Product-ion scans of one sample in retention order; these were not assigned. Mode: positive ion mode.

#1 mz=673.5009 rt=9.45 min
227.1250;4, 233.0685;2, 239.0881;4, 284.1587;2, 291.2633;2, 309.1645;2, 313.1621;2, 313.2701;2, 319.2255;6, 321.2347;3, 335.2144;3, 338.2875;3, 354.1762;2, 358.1599;2, 364.2121;2, 375.2412;3, 379.2458;2, 391.2530;3, 396.2704;5, 414.2755;2, 467.3719;6, 468.3772;4, 481.3541;2, 507.4091;4, 574.4872;2, 670.4699;4, 671.4844;30, 673.5004;100

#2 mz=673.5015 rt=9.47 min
195.0970;5, 227.1281;4, 237.0702;3, 238.1451;3, 239.0951;7, 246.1124;3, 256.1591;4, 281.0978;4, 284.1500;13, 308.1461;4, 311.1453;3, 313.2719;3, 314.2765;5, 319.2244;10, 336.2315;3, 337.2757;3, 375.2505;10, 399.2303;3, 419.1974;3, 467.3701;4, 468.3693;4, 489.3470;3, 498.3318;6, 499.3409;3, 507.4062;8, 611.4711;4, 671.4827;39, 673.5022;100

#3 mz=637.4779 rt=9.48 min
195.1009;16, 205.1331;24, 223.1436;67, 251.1382;47, 252.1281;19, 252.1537;18, 269.1512;100, 279.2275;14, 283.1653;21, 311.1599;42, 329.1690;16, 335.1927;31, 335.2624;22, 353.2094;86, 363.2628;74, 364.2717;22, 381.2757;92, 382.2738;78, 395.2925;27, 423.2812;93, 441.2968;48, 465.3327;65, 553.4247;56, 554.4221;21, 577.4656;33, 578.4603;18, 635.4579;14, 637.4761;32

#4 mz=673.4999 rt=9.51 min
195.0999;2, 196.1051;2, 211.0628;3, 221.0797;2, 227.1222;2, 237.0738;4, 238.1445;2, 239.0935;3, 255.0844;3, 266.1365;2, 294.2083;2, 309.1536;2, 319.2287;7, 320.2314;4, 375.2538;8, 376.2510;2, 377.2703;3, 386.2163;2, 415.2801;2, 498.3418;2, 610.4693;2, 611.4660;2, 614.4359;2, 617.5042;2, 670.4574;2, 671.4834;46, 671.6318;2, 673.5015;100

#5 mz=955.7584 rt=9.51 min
229.1420;14, 487.3728;21, 503.3751;11, 507.2683;11, 603.5370;14, 616.4348;11, 641.5007;19, 700.5333;21, 701.5334;14, 713.5287;15, 715.5321;12, 732.5161;26, 756.5894;11, 783.6064;44, 784.6134;19, 801.6207;55, 813.6047;12, 825.6172;12, 828.6175;11, 882.7595;19, 937.7482;21, 938.7264;17, 951.5665;14, 951.7420;12, 952.5687;29, 953.5514;24, 953.7617;13, 955.7573;100

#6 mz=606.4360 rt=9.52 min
189.1239;3, 190.1257;2, 192.0609;2, 203.1253;2, 216.1390;3, 217.1217;2, 235.1314;4, 235.1531;2, 240.1409;2, 258.1472;7, 262.1443;2, 276.1582;28, 277.1674;5, 281.1287;2, 304.1533;18, 305.1565;6, 313.2757;4, 322.1648;100, 323.1678;34, 364.2502;4, 388.2839;6, 389.2863;2, 434.2883;26, 435.2922;7, 494.3068;11, 546.4136;5, 547.4259;2, 606.4332;29

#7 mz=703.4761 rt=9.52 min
227.1259;5, 230.1460;4, 249.0417;3, 249.0805;3, 273.1861;4, 295.0836;4, 303.2676;5, 313.0909;4, 355.0657;3, 356.0963;3, 367.2598;5, 391.1166;3, 417.2378;5, 421.2212;9, 423.2666;5, 449.2168;3, 493.3848;9, 509.3696;3, 509.4056;4, 515.3781;6, 516.3690;4, 531.3666;19, 533.4203;5, 533.6655;4, 535.4464;3, 660.7290;3, 701.4523;9, 703.4724;100

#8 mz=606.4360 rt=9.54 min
179.1060;2, 189.1269;2, 189.1709;2, 192.0662;2, 207.1371;2, 230.1576;2, 245.1285;2, 252.1152;2, 258.1492;4, 259.1501;2, 262.1429;6, 276.1605;46, 277.1637;6, 280.1230;2, 280.1537;2, 286.1356;2, 304.1542;33, 305.1559;4, 306.1537;2, 322.1645;100, 323.1671;21, 388.2821;10, 416.2833;4, 434.2904;32, 435.2945;10, 436.2931;3, 546.4157;8, 606.4337;12

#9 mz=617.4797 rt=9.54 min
228.1549;4, 233.1966;5, 275.1909;5, 279.2433;6, 294.1515;5, 304.1883;11, 307.2654;7, 317.2148;8, 319.2248;17, 332.2024;5, 333.1948;8, 337.2320;41, 338.2393;8, 357.2231;4, 363.2757;5, 379.2783;5, 411.3691;13, 421.2700;4, 445.2839;5, 445.4408;6, 465.2924;5, 471.4094;5, 485.3332;5, 505.3262;5, 582.4029;6, 615.4595;100, 615.5782;6, 615.7216;6

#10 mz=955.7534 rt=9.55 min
493.3846;13, 494.3896;13, 518.3462;14, 538.2625;12, 547.3541;16, 559.4738;11, 601.3998;13, 641.5173;17, 699.5181;11, 700.5272;23, 713.5361;19, 732.5187;18, 783.6108;64, 784.6131;38, 801.6113;28, 802.6189;19, 813.6222;15, 826.6197;11, 882.7772;15, 883.7590;11, 937.7425;26, 938.7540;28, 951.5673;21, 952.5646;38, 953.5611;23, 953.6586;15, 953.7581;21, 955.7573;100

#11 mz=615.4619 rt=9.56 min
175.1072;7, 214.0569;7, 265.2491;10, 278.2389;7, 279.2301;31, 313.2810;8, 317.2064;16, 319.2241;26, 320.2238;14, 321.2419;16, 333.2101;10, 335.2193;17, 337.2347;23, 339.2850;15, 339.3167;7, 341.2899;7, 377.3213;7, 385.2339;7, 411.3642;9, 415.3297;11, 577.5039;17, 578.5204;11, 597.4382;8, 612.4263;7, 613.3558;7, 613.4290;8, 613.4645;7, 615.4624;100

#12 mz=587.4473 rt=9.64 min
177.0889;100, 178.0882;12, 179.1007;4, 193.0518;10, 193.1192;73, 194.1202;5, 195.0665;11, 211.0596;36, 212.0635;5, 213.0752;15, 235.1711;7, 237.1448;12, 252.2699;4, 267.1208;5, 281.1694;9, 282.2834;5, 285.1591;4, 304.1914;4, 309.2058;25, 337.2322;37, 341.3152;4, 367.1267;4, 441.3151;17, 442.3182;4, 469.3440;9, 479.2578;6, 531.3607;11, 568.4462;4

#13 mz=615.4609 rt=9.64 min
173.1353;25, 177.0871;74, 193.1191;54, 213.1641;18, 215.1889;19, 278.2108;16, 279.2375;32, 281.1700;21, 286.1820;26, 309.2007;47, 313.2739;16, 317.2132;16, 319.2220;25, 321.2412;42, 327.2117;19, 331.1984;16, 333.2028;27, 335.2224;39, 337.2363;68, 338.2418;19, 345.2198;59, 373.2141;16, 391.2232;18, 440.3360;18, 521.4363;16, 613.4473;24, 613.4817;40, 615.4565;100

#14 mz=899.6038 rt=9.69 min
171.1212;2, 192.1090;3, 219.1729;25, 220.1770;3, 227.1270;2, 233.2222;3, 235.0630;3, 261.2697;3, 305.1475;2, 343.2689;3, 388.1814;3, 406.1943;4, 448.1949;3, 459.3398;2, 505.2981;2, 521.3881;2, 523.4213;2, 598.4897;3, 615.5001;5, 617.5268;2, 681.4347;3, 682.4376;3, 683.4570;3, 776.0814;2, 896.6018;2, 897.5921;4, 897.7441;3, 899.6016;100

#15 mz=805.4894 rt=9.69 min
184.0778;26, 193.1269;14, 213.1177;15, 224.1390;16, 263.2343;18, 293.1070;24, 415.1732;100, 416.1806;19, 448.3338;19, 471.2363;88, 472.2350;32, 493.4138;17, 523.3535;15, 527.2965;86, 528.2984;15, 563.2161;30, 564.2324;16, 619.2892;31, 631.5009;16, 633.4346;21, 675.3605;28, 676.3544;17, 731.4215;20, 732.4240;20, 747.4902;18, 802.5435;16, 803.5674;48, 805.4914;32

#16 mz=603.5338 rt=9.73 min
225.0783;22, 227.0898;14, 229.1909;12, 252.1429;10, 265.2587;18, 266.2563;12, 275.1767;13, 290.1411;10, 360.1776;12, 363.2579;10, 376.1674;12, 378.1849;24, 416.2453;12, 476.3684;11, 488.2997;24, 489.3051;43, 490.3091;100, 491.3158;42, 492.3149;15, 493.2810;18, 502.4740;12, 538.4647;10, 547.3950;13, 595.1913;10, 600.4214;14, 600.5484;12, 601.4119;15, 603.5407;21

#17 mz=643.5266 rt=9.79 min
177.0554;9, 191.1084;7, 218.1272;8, 249.1103;8, 254.1351;10, 264.1229;16, 273.2741;8, 277.2180;13, 287.1819;7, 293.1693;7, 313.2734;18, 319.2543;7, 335.2547;17, 337.2820;7, 341.3105;9, 350.2742;8, 367.1640;7, 371.2468;9, 373.2727;8, 394.3838;7, 405.2807;8, 452.3227;8, 498.3570;7, 519.3886;7, 557.3704;7, 617.4088;9, 641.4658;8, 643.5247;100

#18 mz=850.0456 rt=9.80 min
230.9977;4, 262.2216;3, 277.2131;4, 283.1070;5, 313.2690;4, 344.2336;4, 368.0962;3, 383.2485;4, 387.2335;9, 415.2188;5, 417.1592;3, 420.1987;3, 433.2330;10, 434.2303;6, 441.3422;4, 489.3549;7, 519.3619;3, 537.3673;4, 575.5109;3, 703.4905;4, 717.4648;6, 791.5754;7, 808.0017;100, 808.1389;4, 809.0001;23, 846.6124;8, 847.5739;11, 847.6154;6

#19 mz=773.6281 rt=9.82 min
184.0717;40, 265.2564;42, 279.2284;33, 281.2473;37, 327.2055;38, 337.2702;33, 366.2299;44, 372.1980;29, 388.2488;43, 399.3293;32, 401.3415;28, 419.3502;35, 457.3631;50, 475.3775;90, 476.3792;52, 491.3652;50, 493.3905;93, 515.3641;29, 538.3730;43, 601.5143;100, 602.5222;38, 693.9794;33, 712.4952;28, 755.6089;55, 756.6114;36, 770.5499;94, 771.5364;33, 771.6101;94

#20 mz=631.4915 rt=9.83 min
179.1467;51, 185.1372;36, 193.1233;30, 201.1630;32, 207.1022;47, 219.1802;38, 223.0901;29, 255.2110;29, 259.2021;32, 261.2260;26, 263.2376;30, 277.2159;41, 303.2277;35, 331.2327;27, 337.2293;35, 337.2714;90, 375.2828;28, 385.3446;26, 425.3394;26, 433.3677;29, 457.3647;27, 459.3764;31, 521.4320;33, 540.4523;28, 613.4752;100, 629.4841;71, 629.5411;38, 631.4877;27

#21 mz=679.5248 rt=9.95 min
233.1266;9, 241.1924;5, 251.1390;7, 279.1366;26, 279.1989;8, 280.1353;6, 353.2040;8, 363.2640;5, 383.2549;6, 391.2605;100, 392.2646;25, 409.2668;24, 410.2744;5, 434.2391;5, 437.3434;12, 465.3295;5, 483.3430;7, 484.3484;7, 493.3896;14, 521.3961;39, 522.4000;7, 567.3956;12, 577.4536;5, 595.4686;26, 596.4741;14, 676.4969;9, 676.5350;5, 679.5223;29

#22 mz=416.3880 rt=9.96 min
242.1188;27, 243.2119;38, 255.2021;31, 312.3289;100, 338.7217;14, 359.1108;30, 374.3107;22, 398.3762;42, 399.3865;32, 413.3286;32, 414.3091;17

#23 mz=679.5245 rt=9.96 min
207.1377;15, 271.0929;12, 279.1359;25, 335.1941;54, 336.2032;11, 337.1993;11, 353.2044;29, 391.2624;74, 392.2653;21, 395.2424;13, 409.2728;11, 410.2731;11, 423.3545;16, 465.3314;100, 465.4566;13, 466.3355;20, 483.3584;12, 484.3671;14, 493.4182;13, 521.3903;33, 522.3931;17, 551.3180;14, 595.4606;15, 596.4785;14, 621.4227;12, 677.3748;14, 677.4998;22, 679.5244;40

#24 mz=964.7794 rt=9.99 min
176.1094;18, 247.0968;18, 261.2299;30, 314.2573;17, 337.2728;25, 367.2410;16, 415.2774;19, 432.2036;25, 450.2111;19, 461.3697;26, 463.3806;17, 491.3782;27, 587.4993;19, 599.5045;100, 600.5040;48, 601.5133;32, 615.4979;53, 616.5021;21, 618.5157;21, 632.4966;20, 635.4288;16, 685.1750;17, 879.7377;72, 880.7514;77, 881.7504;33, 961.6360;24, 961.7325;17, 964.7673;24

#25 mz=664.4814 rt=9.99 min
209.1106;9, 239.1157;6, 245.0954;6, 276.1519;5, 276.1956;5, 278.1388;9, 293.2093;10, 339.2898;8, 380.2008;19, 385.2382;5, 386.1684;7, 387.1142;14, 398.2427;5, 399.3306;6, 437.2714;6, 440.2273;33, 441.2226;6, 492.3272;14, 492.3891;9, 508.3571;12, 510.3465;12, 552.3535;51, 553.3536;19, 624.4904;5, 661.4649;11, 662.4592;9, 662.5076;8, 664.4794;100

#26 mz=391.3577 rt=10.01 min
180.0010;29, 181.1227;35, 191.0018;28, 195.1337;23, 201.1274;28, 209.0271;38, 209.1517;36, 223.0623;48, 225.0410;66, 225.0733;43, 227.0274;25, 229.0833;40, 237.1860;57, 253.1572;27, 267.1785;44, 268.1828;56, 269.1922;29, 286.0044;38, 288.0518;28, 299.0691;100, 301.0734;24, 305.2313;28, 343.3131;43, 350.3232;33, 373.3335;34, 388.3973;37, 389.2472;47, 391.3604;93

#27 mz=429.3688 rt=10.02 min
165.0937;19, 174.0989;18, 175.1120;44, 175.1507;19, 177.0961;51, 177.1315;19, 178.0930;27, 179.1067;47, 187.1121;31, 189.1258;21, 191.1045;100, 192.1135;34, 201.1274;46, 203.1405;23, 204.1193;24, 205.1252;90, 219.1394;51, 220.1374;23, 233.1551;53, 234.1571;34, 247.1706;40, 248.1798;21, 261.1824;19, 274.1883;20, 275.2042;28, 289.2161;33, 339.3732;19, 393.3594;19

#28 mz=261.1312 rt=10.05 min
203.0931;10, 259.1874;5, 261.1312;100

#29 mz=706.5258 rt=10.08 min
177.0877;9, 225.0636;4, 262.1495;4, 280.1560;3, 306.1347;7, 321.2134;3, 324.1456;9, 334.1227;3, 337.2359;4, 352.1360;7, 360.0278;4, 370.2104;3, 418.2601;8, 436.2715;5, 438.2750;5, 464.2702;4, 482.2740;47, 483.2749;5, 519.3936;5, 548.3905;10, 549.3998;3, 550.4102;4, 559.3942;4, 594.4009;58, 595.4019;24, 596.4084;4, 703.5113;5, 706.5265;100

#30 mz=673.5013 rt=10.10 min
177.0893;62, 193.1160;16, 203.1090;8, 211.1212;9, 227.1347;8, 247.2267;9, 265.1775;27, 309.2040;26, 318.2123;8, 319.2207;9, 337.2281;8, 338.2697;9, 339.2895;11, 391.2429;21, 397.1592;11, 397.2939;8, 425.3323;14, 431.2723;31, 450.2637;8, 469.3474;14, 470.3487;8, 543.3666;100, 544.3700;46, 644.3828;8, 655.5175;9, 656.5110;8, 671.4731;41, 673.4924;50

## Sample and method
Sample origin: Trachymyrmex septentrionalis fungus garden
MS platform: maXis
Study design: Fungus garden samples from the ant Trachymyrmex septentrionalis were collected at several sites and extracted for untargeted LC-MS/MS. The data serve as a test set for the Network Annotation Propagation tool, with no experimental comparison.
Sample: material: fungus garden; extract: dichloromethane/methanol; method: C18 reversed phase, ESI, maXis Q-TOF
Dataset: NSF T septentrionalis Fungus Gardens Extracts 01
